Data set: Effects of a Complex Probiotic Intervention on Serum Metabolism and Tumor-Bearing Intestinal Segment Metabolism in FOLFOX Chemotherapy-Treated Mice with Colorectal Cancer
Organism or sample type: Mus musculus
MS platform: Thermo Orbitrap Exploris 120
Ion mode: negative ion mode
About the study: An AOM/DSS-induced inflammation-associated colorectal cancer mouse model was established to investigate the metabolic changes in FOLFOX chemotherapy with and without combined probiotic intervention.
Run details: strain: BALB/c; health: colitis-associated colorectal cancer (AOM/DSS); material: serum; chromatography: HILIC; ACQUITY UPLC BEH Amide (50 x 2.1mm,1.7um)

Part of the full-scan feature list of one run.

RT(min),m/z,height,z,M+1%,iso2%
0.20,353.825,4.7e6,-,-,-
0.20,431.736,3.7e6,-,-,-
0.20,141.016,3.6e6,-,-,-
0.22,335.058,1.2e7,-,-,-
0.22,204.980,7.5e6,-,-,-
0.22,100.946,4.5e6,-,-,-
0.23,465.303,1.4e9,1,29,3
0.23,187.006,1.3e9,1,8,4
0.23,172.991,7.3e8,1,7,5
0.23,188.985,2.3e8,1,7,4
0.23,201.022,2.1e8,1,8,4
0.23,479.318,5.9e7,1,27,-
0.23,333.006,5.2e7,1,16,4
0.23,349.001,4.2e7,1,15,-
0.23,203.001,3.3e7,1,9,-
0.23,477.302,2.9e7,1,34,-
0.23,493.334,2.4e7,-,-,-
0.23,265.147,1.7e7,-,-,-
0.23,363.017,1.5e7,1,21,-
0.23,93.034,1.2e7,-,-,-
0.23,463.287,1.1e7,-,-,-
0.23,491.318,8.1e6,-,-,-
0.23,337.037,7.2e6,-,-,-
0.23,505.333,5.6e6,-,-,-
0.23,173.990,4.2e6,-,-,-
0.23,293.178,4.1e6,-,-,-
0.23,309.173,4.0e6,-,-,-
0.23,199.006,2.5e6,-,-,-
0.24,321.042,2.0e8,1,16,4
0.24,325.183,4.5e7,1,19,-
0.24,339.199,3.0e7,1,18,-
0.24,153.019,7.4e6,-,-,-
0.24,481.296,4.6e6,-,-,-
0.24,245.048,4.1e6,-,-,-
0.24,575.432,2.2e6,-,-,-
0.24,509.328,2.1e6,1,45,-
0.25,311.167,3.9e7,1,17,-
0.25,425.010,2.4e7,1,20,-
0.25,672.072,2.0e7,-,-,-
0.25,188.001,1.8e7,-,-,-
